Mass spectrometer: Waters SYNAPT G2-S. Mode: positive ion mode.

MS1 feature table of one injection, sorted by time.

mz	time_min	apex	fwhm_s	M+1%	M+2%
194.930	0.43	5.2e2	16	-	-
191.042	0.57	1.3e3	32	-	-
173.092	0.77	1.5e3	12	-	-
472.987	0.77	1.4e3	17	-	-
111.056	0.77	1.3e3	17	-	-
187.071	0.77	1.1e3	29	-	-
112.039	0.86	1.2e3	20	-	-
283.122	0.86	1.2e3	17	-	-
261.988	0.91	1.2e3	24	-	-
291.013	0.91	9.1e2	15	-	-
404.995	0.91	8.2e2	17	-	-
186.076	0.91	6.4e2	37	-	-
127.087	0.91	5.8e2	24	-	-
169.048	1.00	1.5e3	24	-	-
150.103	1.00	8.9e2	28	-	-
176.042	1.00	8.3e2	17	-	-
223.937	1.00	7.5e2	20	-	-
197.004	1.00	7.2e2	20	-	-
159.077	1.05	1.4e3	20	-	-
185.103	1.05	1.2e3	20	-	-
326.131	1.05	9.6e2	15	-	-
270.110	1.11	1.6e3	15	-	-
263.111	1.11	7.4e2	20	-	-
201.122	1.11	5.7e2	28	-	-
177.066	1.11	4.4e2	17	-	-
194.117	1.19	1.5e3	13	-	-
182.996	1.19	1.4e3	13	-	-
294.103	1.19	1.3e3	21	-	-
230.046	1.19	1.1e3	20	-	-
313.077	1.19	9.0e2	20	-	-
259.997	1.19	7.6e2	20	-	-
227.052	1.19	7.4e2	35	-	-
406.168	1.19	6.6e2	28	-	-
333.103	1.19	6.4e2	20	-	-
183.063	1.19	6.3e2	20	-	-
237.133	1.19	5.6e2	17	-	-
276.180	1.19	5.0e2	20	-	-
215.089	1.19	4.9e2	17	-	-
281.074	1.25	1.3e3	17	-	-
406.095	1.25	1.3e3	20	-	-
209.190	1.25	5.1e2	40	-	-
195.086	1.25	4.4e2	28	-	-
237.086	1.33	1.5e3	21	-	-
199.058	1.33	1.5e3	25	-	-
143.082	1.33	1.1e3	20	-	-
274.165	1.33	9.9e2	20	-	-
129.015	1.33	5.9e2	28	-	-
163.039	1.33	5.3e2	24	-	-
185.092	1.39	1.6e3	24	-	-
108.044	1.39	1.1e3	45	-	-
283.079	1.39	9.4e2	28	-	-
345.078	1.39	4.3e2	28	-	-
113.060	1.39	3.6e2	17	-	-
162.053	1.47	1.2e3	15	-	-
237.221	1.47	6.8e2	40	-	-
126.971	1.47	4.6e2	20	-	-
230.077	1.53	1.2e3	25	-	-
219.078	1.53	1.1e3	28	-	-
159.956	1.53	1.0e3	32	-	-
113.964	1.58	1.5e3	32	-	-
229.068	1.58	1.2e3	25	-	-
137.988	1.58	9.6e2	28	-	-
144.066	1.67	1.4e3	37	-	-
533.237	1.67	1.3e3	24	-	-
349.051	1.67	7.0e2	24	-	-
243.080	1.81	1.5e3	43	-	-
312.083	1.81	1.3e3	210	-	-
241.069	1.81	1.1e3	29	-	-
151.087	1.87	9.9e2	29	-	-
252.123	1.95	1.3e3	17	-	-
145.064	1.95	1.2e3	50	-	-
206.081	2.01	1.5e3	50	-	-
214.107	2.01	9.8e2	24	-	-
313.162	2.16	1.5e3	33	-	-
169.085	2.21	1.5e3	38	-	-
443.153	2.36	1.5e3	33	-	-
179.107	2.36	1.2e3	58	-	-
309.084	2.44	1.6e3	29	-	-
274.069	2.44	1.2e3	26	-	-
195.101	2.44	1.2e3	54	-	-
312.086	2.44	1.1e3	41	-	-
298.072	2.44	1.0e3	33	-	-
159.081	2.44	5.2e2	29	-	-
133.065	2.50	1.6e3	54	-	-
203.070	2.50	1.2e3	36	-	-
209.153	2.50	7.5e2	132	-	-
305.101	2.50	7.3e2	24	-	-
193.086	2.56	1.6e3	33	-	-
205.085	2.56	1.5e3	33	-	-
230.145	2.56	7.3e2	44	-	-
189.128	2.56	6.4e2	32	-	-
175.075	2.56	6.4e2	29	-	-
445.167	2.64	1.4e3	41	-	-
215.106	2.64	1.0e3	42	-	-
231.111	2.64	6.8e2	41	-	-
271.152	2.78	1.5e3	32	-	-
187.126	2.78	7.1e2	34	-	-
113.987	2.84	1.2e3	41	-	-
382.193	2.84	7.0e2	25	-	-
263.128	2.92	1.2e3	32	-	-
219.101	2.92	8.1e2	34	-	-
226.151	2.92	7.5e2	135	-	-
354.133	2.92	4.5e2	24	-	-
169.123	2.98	1.5e3	37	-	-
170.096	2.98	1.3e3	57	-	-
451.157	2.98	1.1e3	52	-	-
453.172	2.98	1.1e3	64	-	-
149.060	2.98	9.5e2	41	-	-
171.081	2.98	7.8e2	34	-	-
416.075	2.98	6.1e2	34	-	-
121.064	2.98	5.9e2	20	-	-
360.212	3.04	1.6e3	25	-	-
337.161	3.04	1.5e3	54	-	-
217.122	3.04	1.5e3	44	-	-
297.131	3.04	1.3e3	41	-	-
237.149	3.04	8.6e2	86	-	-
306.135	3.04	5.0e2	20	-	-
271.097	3.04	3.9e2	24	-	-
173.078	3.12	1.1e3	175	-	-
289.103	3.12	8.2e2	32	-	-
323.146	3.12	7.9e2	24	-	-
123.117	3.12	7.3e2	78	-	-
201.956	3.12	7.3e2	163	-	-
202.068	3.18	1.1e3	45	-	-
231.139	3.18	8.8e2	37	-	-
203.142	3.18	5.5e2	62	-	-
205.099	3.26	8.4e2	41	-	-
125.096	3.40	1.4e3	37	-	-
209.939	3.40	8.1e2	37	-	-
413.265	3.46	1.4e3	66	-	-
335.145	3.46	6.5e2	49	-	-
207.111	3.46	6.1e2	36	-	-
189.126	3.46	4.5e2	32	-	-
546.255	3.46	4.4e2	15	-	-
393.147	3.52	1.5e3	41	-	-
247.093	3.52	9.4e2	37	-	-
321.166	3.52	6.5e2	74	-	-
165.127	3.52	4.8e2	32	-	-
431.136	3.60	6.0e2	32	-	-
248.135	3.60	5.3e2	64	-	-
116.951	3.60	4.8e2	17	-	-
161.133	3.60	3.8e2	41	-	-
433.110	3.66	1.5e3	41	-	-
223.132	3.66	1.2e3	20	-	-
151.112	3.66	7.4e2	54	-	-
131.950	3.66	5.3e2	37	-	-
173.983	3.66	4.9e2	37	-	-
199.112	3.74	1.1e3	24	-	-
303.090	3.74	7.1e2	20	-	-
117.935	3.74	5.7e2	24	-	-
273.112	3.80	1.5e3	15	-	-
109.101	3.80	1.2e3	74	-	-
797.250	3.80	9.8e2	37	-	-
455.186	3.80	9.6e2	69	-	-
217.104	3.80	7.5e2	102	-	-
255.138	3.88	1.5e3	20	-	-
253.122	3.88	1.3e3	24	-	-
171.117	3.88	1.3e3	20	-	-
141.069	3.88	1.2e3	25	-	-
145.064	3.88	1.1e3	41	-	-
165.070	3.88	7.7e2	24	-	-
211.110	3.88	6.8e2	29	-	-
170.098	3.88	5.9e2	32	-	-
121.066	3.88	5.6e2	29	-	-
141.018	3.94	1.4e3	34	-	-
143.085	3.94	1.2e3	25	-	-
411.236	3.94	9.5e2	66	-	-
235.094	3.94	6.4e2	54	-	-
408.134	3.94	5.5e2	37	-	-
281.070	4.08	1.3e3	20	-	-
194.117	4.08	8.0e2	57	-	-
203.046	4.13	1.4e3	17	-	-
159.038	4.13	1.3e3	17	-	-
341.101	4.13	1.2e3	20	-	-
471.058	4.13	1.0e3	25	-	-
229.053	4.13	9.6e2	25	-	-
508.077	4.13	9.6e2	22	-	-
527.090	4.13	9.3e2	25	-	-
153.055	4.13	7.8e2	20	-	-
257.116	4.13	6.1e2	37	-	-
133.065	4.22	8.2e2	82	-	-
249.147	4.27	5.0e2	15	-	-
281.075	4.35	1.6e3	12	-	-
223.075	4.35	6.5e2	28	-	-
309.167	4.35	4.2e2	32	-	-
409.182	4.41	8.6e2	25	-	-
245.153	4.41	4.4e2	37	-	-
233.153	4.47	1.6e3	20	-	-
285.184	4.47	1.3e3	49	-	-
147.117	4.55	1.2e3	24	-	-
387.161	4.55	1.2e3	20	-	-
141.983	4.55	7.9e2	85	-	-
207.100	4.55	5.2e2	25	-	-
226.965	4.55	3.1e2	25	-	-
245.078	4.61	1.6e3	126	-	-
355.170	4.61	8.0e2	37	-	-
312.123	4.61	7.9e2	20	-	-
236.938	4.61	6.9e2	88	-	-
181.085	4.61	6.0e2	28	-	-
226.153	4.61	5.4e2	25	-	-
165.128	4.61	4.6e2	44	-	-
308.152	4.61	4.1e2	28	-	-
138.989	4.61	3.6e2	28	-	-
261.109	4.61	2.6e2	50	-	-
538.229	4.69	1.4e3	23	-	-
273.108	4.69	1.3e3	17	-	-
338.139	4.69	1.3e3	13	-	-
199.021	4.69	1.2e3	17	-	-
196.142	4.69	1.1e3	28	-	-
147.080	4.69	9.2e2	17	-	-
307.150	4.69	7.7e2	28	-	-
442.091	4.69	7.3e2	37	-	-
230.143	4.69	5.7e2	134	-	-
451.191	4.69	4.8e2	17	-	-
281.133	4.69	4.1e2	24	-	-
195.088	4.75	7.3e2	102	-	-
215.106	4.75	6.4e2	53	-	-
291.156	4.75	4.9e2	33	-	-
179.106	4.75	4.7e2	40	-	-
219.098	4.75	4.1e2	32	-	-
112.956	4.83	7.8e2	80	-	-
471.183	4.83	7.8e2	23	-	-
158.961	4.83	7.8e2	102	-	-
124.956	4.83	5.6e2	57	-	-
117.959	4.83	5.1e2	85	-	-
250.900	4.83	4.0e2	68	-	-
203.068	4.83	3.6e2	33	-	-
280.096	4.83	3.5e2	33	-	-
142.966	4.88	9.6e2	151	-	-
349.094	4.88	8.7e2	20	-	-
245.894	4.88	5.9e2	73	-	-
131.962	4.88	5.1e2	65	-	-
467.189	4.88	5.1e2	40	-	-
209.927	4.88	4.9e2	97	-	-
414.268	4.88	4.1e2	28	-	-
177.091	4.88	3.8e2	36	-	-
309.180	4.88	3.4e2	32	-	-
176.986	4.88	2.9e2	45	-	-
455.184	4.94	1.2e3	15	-	-
197.081	4.94	1.0e3	20	-	-
171.149	4.94	9.2e2	209	-	-
371.203	4.94	8.3e2	37	-	-
383.129	4.94	8.0e2	41	-	-
427.157	4.94	7.4e2	28	-	-
261.130	4.94	3.6e2	57	-	-
469.203	4.94	3.4e2	23	-	-
222.958	4.94	3.3e2	48	-	-
309.936	4.94	2.5e2	28	-	-
459.218	4.94	2.3e2	25	-	-
112.967	4.94	1.9e2	35	-	-
163.112	5.02	1.2e3	25	-	-
431.187	5.02	1.0e3	28	-	-
218.927	5.02	6.6e2	61	-	-
101.940	5.02	4.8e2	97	-	-
191.144	5.08	1.2e3	23	-	-
316.211	5.08	1.0e3	28	-	-
311.128	5.08	9.2e2	45	-	-
293.137	5.08	7.6e2	21	-	-
173.983	5.08	7.5e2	97	-	-
231.137	5.08	6.7e2	17	-	-
282.221	5.08	4.0e2	40	-	-
115.965	5.16	1.5e3	88	-	-
149.060	5.16	1.1e3	25	-	-
151.922	5.16	8.7e2	88	-	-
167.917	5.16	6.4e2	73	-	-
187.126	5.16	3.9e2	68	-	-
209.190	5.16	3.9e2	88	-	-
283.151	5.16	3.8e2	32	-	-
236.168	5.16	2.7e2	45	-	-
160.963	5.16	2.2e2	40	-	-
144.992	5.22	1.4e3	80	-	-
268.909	5.22	1.1e3	97	-	-
192.948	5.22	8.4e2	77	-	-
114.971	5.22	8.1e2	80	-	-
181.932	5.22	7.3e2	77	-	-
208.943	5.22	6.4e2	88	-	-
133.064	5.22	5.5e2	23	-	-
130.978	5.22	5.1e2	85	-	-
175.148	5.22	3.7e2	32	-	-
179.917	5.22	3.1e2	40	-	-
209.939	5.30	1.3e3	97	-	-
279.155	5.30	7.3e2	73	-	-
410.149	5.30	6.1e2	25	-	-
319.149	5.30	5.2e2	40	-	-
103.956	5.30	3.9e2	80	-	-
309.128	5.30	3.3e2	23	-	-
138.960	5.30	3.3e2	20	-	-
203.107	5.36	1.0e3	28	-	-
257.032	5.36	7.6e2	20	-	-
314.054	5.36	7.3e2	28	-	-
141.071	5.36	3.3e2	37	-	-
239.123	5.36	3.1e2	32	-	-
499.212	5.41	1.4e3	23	-	-
210.033	5.41	9.7e2	37	-	-
299.090	5.41	8.0e2	37	-	-
117.935	5.41	5.7e2	109	-	-
323.182	5.41	3.8e2	28	-	-
233.115	5.49	1.1e3	37	-	-
425.106	5.49	1.0e3	20	-	-
221.153	5.49	1.0e3	45	-	-
125.987	5.49	9.6e2	32	-	-
191.941	5.49	9.4e2	97	-	-
137.096	5.49	8.2e2	40	-	-
141.959	5.49	7.8e2	85	-	-
253.195	5.49	5.9e2	32	-	-
317.143	5.49	5.8e2	32	-	-
236.166	5.49	3.5e2	20	-	-
443.127	5.55	1.4e3	24	-	-
407.131	5.55	1.3e3	13	-	-
345.187	5.55	1.3e3	17	-	-
147.117	5.55	1.0e3	24	-	-
201.127	5.55	6.9e2	28	-	-
317.139	5.55	6.7e2	32	-	-
232.997	5.55	6.5e2	20	-	-
197.129	5.55	3.5e2	25	-	-
135.992	5.55	3.2e2	28	-	-
249.109	5.63	1.5e3	20	-	-
433.139	5.63	1.5e3	28	-	-
203.143	5.63	1.3e3	12	-	-
247.095	5.63	1.1e3	17	-	-
233.154	5.63	1.1e3	12	-	-
185.131	5.63	9.8e2	12	-	-
249.148	5.63	9.3e2	20	-	-
453.208	5.63	8.4e2	24	-	-
161.133	5.63	7.7e2	12	-	-
131.950	5.63	7.6e2	93	-	-
275.126	5.63	6.1e2	52	-	-
251.163	5.63	4.0e2	32	-	-
356.242	5.63	3.4e2	28	-	-
281.113	5.77	1.3e3	37	-	-
255.157	5.77	9.0e2	15	-	-
177.090	5.77	8.5e2	15	-	-
185.093	5.77	7.8e2	32	-	-
171.115	5.77	6.2e2	24	-	-
235.081	5.83	1.4e3	24	-	-
413.175	5.83	1.1e3	15	-	-
295.089	5.83	6.5e2	20	-	-
123.055	5.83	3.9e2	35	-	-
219.091	5.89	9.4e2	24	-	-
319.121	5.97	6.9e2	24	-	-
215.059	6.17	1.4e3	29	-	-
278.983	6.17	1.4e3	16	-	-
391.054	6.17	1.2e3	24	-	-
163.048	6.25	6.1e2	16	-	-
535.035	6.31	1.5e3	29	-	-
325.070	6.31	1.5e3	16	-	-
245.055	6.31	1.5e3	24	-	-
453.027	6.31	1.3e3	29	-	-
529.050	6.31	1.2e3	29	-	-
289.215	6.80	1.5e3	12	-	-
107.086	6.80	1.4e3	16	-	-
411.161	6.80	1.3e3	16	-	-
363.177	6.80	1.2e3	16	-	-
149.133	6.80	1.2e3	24	-	-
219.138	6.80	1.2e3	29	-	-
128.062	6.80	1.2e3	21	-	-
203.143	6.80	1.1e3	24	-	-
141.070	6.80	1.0e3	29	-	-
177.127	6.80	1.0e3	21	-	-
221.117	6.80	9.5e2	24	-	-
217.159	6.80	9.3e2	16	-	-
144.102	6.80	8.4e2	29	-	-
205.122	6.80	6.7e2	32	-	-
275.200	6.80	6.6e2	32	-	-
337.253	6.86	1.6e3	32	-	-
221.153	6.86	1.5e3	16	-	-
171.117	6.86	1.4e3	21	-	-
251.200	6.86	1.3e3	16	-	-
309.168	6.86	1.3e3	16	-	-
329.173	6.86	1.3e3	32	-	-
395.240	6.86	1.3e3	21	-	-
409.221	6.86	1.2e3	16	-	-
509.234	6.86	1.2e3	29	-	-
203.106	6.86	1.2e3	46	-	-
429.243	6.86	1.1e3	16	-	-
303.194	6.86	1.1e3	16	-	-
115.055	6.86	1.1e3	29	-	-
261.185	6.86	1.0e3	24	-	-
273.183	6.86	1.0e3	21	-	-
419.239	6.86	9.0e2	12	-	-
333.205	6.86	8.6e2	32	-	-
417.224	6.86	7.6e2	29	-	-
310.200	6.86	6.7e2	32	-	-
307.151	6.86	6.5e2	29	-	-
117.070	6.86	6.5e2	36	-	-
143.086	6.86	6.3e2	32	-	-
361.198	6.86	6.3e2	24	-	-
211.148	6.86	5.6e2	24	-	-
195.087	6.86	5.4e2	60	-	-
303.231	6.94	1.5e3	22	-	-
232.997	6.94	1.2e3	17	-	-
381.260	6.94	1.0e3	25	-	-
319.152	6.94	9.3e2	24	-	-
321.241	6.94	7.0e2	36	-	-
291.194	6.94	6.7e2	20	-	-
118.086	7.00	1.6e3	100	-	-
479.224	7.00	1.5e3	20	-	-
237.070	7.00	1.5e3	32	-	-
281.174	7.00	1.3e3	32	-	-
335.219	7.00	7.3e2	32	-	-
